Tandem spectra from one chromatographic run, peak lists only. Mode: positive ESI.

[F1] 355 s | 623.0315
**+++ over 30%** 477.9854	540.0035	558.0150	623.0309
**++ 5 to 30%** 289.9311	331.9445	351.9518	393.9641	413.9705	415.9660	455.9844	475.9899	541.0079
**+ up to 5%** 457.9797

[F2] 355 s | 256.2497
**+++ over 30%** 256.2494
**++ 5 to 30%** 88.0449	102.0626
**+ up to 5%** 74.0265	81.0387	111.0521	116.0798	144.1185	172.1509	214.2015	223.0312

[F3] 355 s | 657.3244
**+++ over 30%** 657.3253
**++ 5 to 30%** 105.0055	211.0611	640.3309
**+ up to 5%** 106.0078	195.0685	212.0628	283.2572	479.2135	482.4295	493.2023	535.2834	601.2615	602.2610	603.2640	641.3197	642.3265

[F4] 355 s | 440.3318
**+++ over 30%** 152.0481	180.0453
**++ 5 to 30%** 109.0378	137.0357	153.0320	153.0512	154.0643	181.0300	182.0604	183.0455

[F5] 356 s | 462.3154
**+++ over 30%** 462.3143
**++ 5 to 30%** 350.1853
**+ up to 5%** 220.0436	238.0543	333.1574	351.1891	352.1981

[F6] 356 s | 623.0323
**+++ over 30%** 477.9854	540.0037	558.0136	623.0316
**++ 5 to 30%** 331.9437	351.9519	393.9639	413.9727	415.9670	455.9824	457.9782	475.9895	541.0050
**+ up to 5%** 287.9355	289.9302	353.9464	395.9582

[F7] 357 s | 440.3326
**+++ over 30%** 152.0480	180.0456
**++ 5 to 30%** 109.0369	137.0360	153.0328	153.0502	154.0635	181.0304	182.0617
**+ up to 5%** 183.0451	198.0569

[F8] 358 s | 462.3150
**+++ over 30%** 462.3144
**++ 5 to 30%** 350.1843
**+ up to 5%** 238.0542	333.1573	351.1888	352.1986

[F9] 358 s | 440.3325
**+++ over 30%** 152.0483	180.0455
**++ 5 to 30%** 109.0370	137.0352	153.0332	153.0516	154.0633	181.0304	182.0611
**+ up to 5%** 71.0524	182.0334	183.0454	311.2831

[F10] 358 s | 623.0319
**+++ over 30%** 477.9854	540.0045	558.0154	623.0322
**++ 5 to 30%** 289.9319	331.9435	351.9514	393.9650	413.9706	415.9661	455.9828	457.9824	475.9897	541.0051
**+ up to 5%** 269.9233	287.9357	290.9140	291.9284	353.9471	395.9586	478.9895

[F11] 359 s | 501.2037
**+++ over 30%** 501.2040
**++ 5 to 30%** 105.0035	171.0418	195.0647	211.0617	391.1833	395.1595	396.1633	499.3664

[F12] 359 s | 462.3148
**+++ over 30%** 462.3145
**++ 5 to 30%** 350.1857
**+ up to 5%** 220.0426	238.0547	333.1577	351.1897	352.1996	459.3027

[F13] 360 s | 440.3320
**+++ over 30%** 152.0480	180.0457	181.0300
**++ 5 to 30%** 109.0377	137.0371	153.0330	153.0499	154.0644	182.0325	182.0598	311.2851
**+ up to 5%** 183.0457

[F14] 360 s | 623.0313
**+++ over 30%** 477.9849	540.0037	623.0317
**++ 5 to 30%** 289.9320	331.9438	351.9520	393.9633	413.9722	415.9660	455.9827	457.9791	475.9889	541.0059	558.0144
**+ up to 5%** 269.9235	287.9343	329.9494

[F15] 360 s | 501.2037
**+++ over 30%** 501.2044
**++ 5 to 30%** 165.0689	195.0667	211.0619	391.1915	395.1546	396.1596

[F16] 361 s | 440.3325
**+++ over 30%** 152.0481	180.0457
**++ 5 to 30%** 109.0370	137.0357	153.0321	153.0507	154.0640	181.0301	182.0608	311.2852
**+ up to 5%** 71.0517	81.0378	182.0321	183.0456

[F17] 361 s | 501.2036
**+++ over 30%** 211.0610	395.1607	501.2034
**++ 5 to 30%** 105.0050	158.9414	165.0680	195.0651	311.1374	375.1880	447.2481

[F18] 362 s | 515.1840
**+++ over 30%** 515.1830
**++ 5 to 30%** 234.0544	256.2514	257.2562	283.2508	353.0717	354.0760	462.3117	512.3911	512.5012	513.2933
**+ up to 5%** 206.0643	228.2239	235.0534	236.0482	284.2508	513.5089

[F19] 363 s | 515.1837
**+++ over 30%** 515.1830
**++ 5 to 30%** 234.0525	235.0529	256.2495	283.2517	353.0709	512.3910	512.4946	513.2973	513.5052
**+ up to 5%** 163.0545	165.0286	181.0313	207.0835	209.0607	236.0599	252.0627	257.2518	284.2562	513.3985

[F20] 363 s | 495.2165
**+++ over 30%** 105.0055
**++ 5 to 30%** 106.0083	493.1991	495.2159
**+ up to 5%** 209.0464

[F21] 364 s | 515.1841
**+++ over 30%** 515.1818
**++ 5 to 30%** 195.0656	207.0484	256.2495	283.2505	353.0769	512.3849	512.5035	513.3030	513.3865	513.5034
**+ up to 5%** 181.0295	228.2155	234.0555	253.0650	256.0938	257.2527	284.2569	322.1049

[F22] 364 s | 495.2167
**+++ over 30%** 105.0054
**++ 5 to 30%** 106.0089	493.1992	495.2177
**+ up to 5%** 209.0440

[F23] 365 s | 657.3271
**+++ over 30%** 657.3248
**++ 5 to 30%** 105.0055	640.3261
**+ up to 5%** 106.0096	142.9158	177.0733	211.0587	283.2506	297.2592	387.2487	483.2323	484.2292	535.2864	601.2590	602.2625	641.3279	654.6125	655.4176

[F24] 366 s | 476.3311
**+++ over 30%** 476.3313
**++ 5 to 30%** 350.1868	364.2000
**+ up to 5%** 105.0092	123.0163	195.0659	211.1271	251.0331	252.0661	307.0948	333.1555	335.1758	351.1882	363.1687	365.2099	366.2120	474.3167

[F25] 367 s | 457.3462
**+++ over 30%** 152.0479	180.0456	457.3448
**++ 5 to 30%** 109.0364	153.0525	154.0622	181.0282	181.0489	182.0607	350.1857
**+ up to 5%** 81.0379	153.0329	155.0471	199.0384	455.2940

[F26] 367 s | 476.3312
**+++ over 30%** 476.3306
**++ 5 to 30%** 350.1851	364.2015
**+ up to 5%** 105.0079	238.0538	251.0322	307.0942	351.1894	363.1650	365.2084	375.1964	473.2838	473.3319

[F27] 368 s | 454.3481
**+++ over 30%** 152.0481	180.0460
**++ 5 to 30%** 109.0368	135.0202	153.0500	154.0641	181.0299	183.0446	393.2551	451.3007
**+ up to 5%** 79.0211	155.0462	171.0369	182.0317	339.3326	418.2145	452.3007

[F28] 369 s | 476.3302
**+++ over 30%** 476.3304
**++ 5 to 30%** 364.2039
**+ up to 5%** 105.0035	238.0525	251.0317	350.1865	351.1915	363.1602	365.2068	366.2105	375.1931	409.2831	473.3077	473.3646

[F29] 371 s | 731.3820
**+++ over 30%** 731.3815
**++ 5 to 30%** 520.2998	714.3780
**+ up to 5%** 194.9844	195.0638	211.0625	464.2299	481.2425	511.1956	521.3036	522.3037	537.2979	537.4921	567.2523	644.0071	658.3120	675.3204	676.3232	677.3218	715.3832	716.3831

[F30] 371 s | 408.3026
**+++ over 30%** 250.1631
**++ 5 to 30%** 80.9867	136.0466	150.0645	164.0833	178.1005	206.1364	248.1505	251.1708	266.1607	297.1570	406.2883

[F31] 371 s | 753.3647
**+++ over 30%** 753.3640
**+ up to 5%** 558.2751

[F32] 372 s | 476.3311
**+++ over 30%** 476.3313
**++ 5 to 30%** 364.1984	473.3136
**+ up to 5%** 350.1852	358.1859	363.1624	394.1680

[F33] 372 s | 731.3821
**+++ over 30%** 731.3817
**++ 5 to 30%** 520.2981	714.3792
**+ up to 5%** 194.9839	195.0657	211.0614	511.1930	521.3013	522.3046	537.3011	567.2574	658.3126	675.3184	676.3221	677.3214	715.3839	716.3810

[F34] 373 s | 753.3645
**+++ over 30%** 753.3646
**+ up to 5%** 558.2771

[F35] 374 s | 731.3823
**+++ over 30%** 731.3823
**++ 5 to 30%** 520.2986	714.3797
**+ up to 5%** 194.9845	195.0651	211.0620	464.2332	511.1949	521.3032	522.2992	537.3004	567.2586	658.3156	675.3180	676.3213	677.3242	715.3826	716.3835

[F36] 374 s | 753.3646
**+++ over 30%** 753.3648
**+ up to 5%** 558.2747	559.2809

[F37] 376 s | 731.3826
**+++ over 30%** 731.3825
**++ 5 to 30%** 520.2979	714.3819
**+ up to 5%** 194.9857	195.0653	211.0633	212.0639	504.2662	511.1941	521.3007	522.2997	537.2988	537.4821	567.2607	581.3218	644.0100	658.3149	675.3181	676.3264	677.3128	715.3804	716.3804

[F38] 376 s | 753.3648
**+++ over 30%** 753.3642
**+ up to 5%** 198.9555	365.1236	437.1797	524.5077	558.2739	559.2795	697.2996	714.4612

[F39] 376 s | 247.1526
**+++ over 30%** 124.0609	148.0642
**++ 5 to 30%** 107.0326	120.0546	125.0632	154.0520	165.0925
**+ up to 5%** 245.1118

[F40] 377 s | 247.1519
**+++ over 30%** 124.0614
**++ 5 to 30%** 107.0318	120.0533	125.0659	148.0631	165.0951
**+ up to 5%** 65.9984	98.0323

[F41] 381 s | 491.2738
**+++ over 30%** 491.2745
**++ 5 to 30%** 379.1445	489.3127
**+ up to 5%** 105.0060	380.1521	489.2770

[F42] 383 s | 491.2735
**+++ over 30%** 491.2730
**++ 5 to 30%** 379.1434	488.3255	489.3168
**+ up to 5%** 105.0050	123.0167	472.3229

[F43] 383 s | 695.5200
**+++ over 30%** 260.0775	277.1066	305.1029	306.0872	523.4703
**++ 5 to 30%** 232.0809	234.0949	262.0941	278.0894	288.0737	307.0890	307.1214	308.0990	311.2875	324.0991	372.3175	435.2458	436.2260	524.4724	525.4766	692.4710
**+ up to 5%** 261.0854

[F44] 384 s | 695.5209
**+++ over 30%** 260.0774	277.1061	305.1022	306.0875	523.4694
**++ 5 to 30%** 215.0558	232.0816	233.0831	234.0952	259.0930	261.0809	262.0933	263.0945	278.0940	288.0748	307.0920	324.0959	372.3199	435.2440	436.2294	524.4739	692.4651

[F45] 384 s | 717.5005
**+++ over 30%** 194.9842	717.5055
**++ 5 to 30%** 372.3208	523.4721
**+ up to 5%** 195.9880	475.2427	524.4698	545.4532	588.3527	605.3798	715.4777

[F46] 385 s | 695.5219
**+++ over 30%** 260.0798	277.1070	305.1018	306.0872	523.4692
**++ 5 to 30%** 232.0818	234.0952	261.0801	261.1093	262.0933	278.0908	288.0743	307.0875	324.0999	436.2302	524.4722	692.4763
**+ up to 5%** 279.0916	299.2454	311.2833	325.1024	372.3207

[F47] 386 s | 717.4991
**+++ over 30%** 194.9846	717.5038
**++ 5 to 30%** 523.4708
**+ up to 5%** 176.9717	372.3191	524.4725	545.4536	588.3500	605.3799	715.4708

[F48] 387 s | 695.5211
**+++ over 30%** 260.0787	277.1057	305.1019	306.0876	523.4699
**++ 5 to 30%** 232.0802	234.0964	261.0765	261.1092	262.0931	278.0911	279.0927	288.0760	307.0872	324.0977	372.3191	435.2398	436.2289	524.4748	692.4725
**+ up to 5%** 204.0850	215.0527

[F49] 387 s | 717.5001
**+++ over 30%** 194.9843	717.5033
**++ 5 to 30%** 523.4666
**+ up to 5%** 95.0574	195.9864	372.3188	524.4748	545.4484	588.3521	605.3785	606.3819	715.4624

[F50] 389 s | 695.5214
**+++ over 30%** 260.0776	262.0938	277.1053	305.1021	306.0869	523.4700
**++ 5 to 30%** 215.0523	232.0813	234.0963	261.0816	261.1099	263.0952	278.0921	288.0747	289.0757	307.0885	323.1113	324.0965	436.2277	524.4754
**+ up to 5%** 325.1020	692.4737

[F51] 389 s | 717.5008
**+++ over 30%** 194.9843	717.5033
**++ 5 to 30%** 523.4739
**+ up to 5%** 207.1942	524.4730	545.4509	588.3568	605.3797	714.4767	715.4902

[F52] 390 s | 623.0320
**+++ over 30%** 477.9853	540.0039	623.0317
**++ 5 to 30%** 289.9307	331.9450	351.9509	393.9637	413.9711	415.9663	455.9834	457.9793	475.9893	541.0062	558.0146
**+ up to 5%** 333.9403	353.9487	373.9578	395.9623

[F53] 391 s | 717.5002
**+++ over 30%** 194.9841	717.5042
**++ 5 to 30%** 523.4680
**+ up to 5%** 195.9925	524.4743	545.4549	588.3510	605.3821

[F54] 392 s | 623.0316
**+++ over 30%** 477.9858	540.0041	558.0146	623.0320
**++ 5 to 30%** 289.9311	329.9483	331.9444	351.9503	393.9635	413.9725	415.9669	455.9836	457.9783	475.9900	541.0069
**+ up to 5%** 269.9243	287.9349	290.9155	349.9556	353.9478	373.9585	395.9597

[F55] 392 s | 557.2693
**+++ over 30%** 557.2661
**++ 5 to 30%** 283.2547	555.4261
**+ up to 5%** 80.9144	181.0640	360.1911	554.3450	555.2442

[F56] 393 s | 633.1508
**+++ over 30%** 633.1498
**+ up to 5%** 194.9822	223.0481	224.0473	225.0451	282.0373	284.9991	285.9962	286.9927	299.0539	300.0509	301.0482	302.0573	355.0625	356.0614	357.0595	358.0562	361.0211	373.0907	398.3319	630.3391	631.4530

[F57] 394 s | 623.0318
**+++ over 30%** 477.9862	540.0037	558.0153	623.0314
**++ 5 to 30%** 289.9322	331.9441	351.9517	393.9637	413.9702	415.9669	455.9837	457.9785	475.9890	541.0075
**+ up to 5%** 291.9278	373.9575	395.9601

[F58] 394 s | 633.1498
**+++ over 30%** 633.1499
**+ up to 5%** 194.9837	223.0465	224.0495	225.0410	284.9970	286.0022	286.9960	299.0501	300.0512	301.0458	355.0630	356.0640	357.0585	358.0622	360.0186	361.0209	371.0893	373.0912	398.3382	630.3271	631.4483

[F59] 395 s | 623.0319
**+++ over 30%** 477.9852	540.0043	623.0317
**++ 5 to 30%** 289.9313	331.9437	351.9518	353.9478	393.9641	413.9706	415.9675	455.9822	457.9778	475.9895	541.0067	558.0150
**+ up to 5%** 125.9662	287.9365	290.9147	291.9285	329.9483	333.9397	395.9576

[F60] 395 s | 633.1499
**+++ over 30%** 633.1492
**++ 5 to 30%** 357.0589
**+ up to 5%** 73.0127	167.0346	194.9860	223.0469	224.0476	225.0432	227.0247	268.9843	285.0005	285.9967	286.9977	299.0501	300.0505	301.0477	355.0653	356.0628	358.0621	360.0261	361.0191	630.4377

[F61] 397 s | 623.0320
**+++ over 30%** 477.9855	540.0035	558.0148	623.0318
**++ 5 to 30%** 289.9323	331.9456	351.9515	393.9637	413.9702	415.9663	455.9825	457.9768	475.9903	541.0062	620.4109
**+ up to 5%** 269.9233	291.9268	333.9398	353.9470	373.9581	395.9598	478.9821

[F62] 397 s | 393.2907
**+++ over 30%** 393.2906
**++ 5 to 30%** 391.1870	391.2768

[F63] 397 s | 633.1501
**+++ over 30%** 633.1503
**++ 5 to 30%** 179.0480	194.9828	216.9070	299.0457	361.0217	630.4370	631.4841

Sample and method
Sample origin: Micrococcus sp.
MS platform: impact HD
Run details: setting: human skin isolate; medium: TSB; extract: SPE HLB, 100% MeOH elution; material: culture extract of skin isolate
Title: Human Skin Microbiome Isolates
Accession: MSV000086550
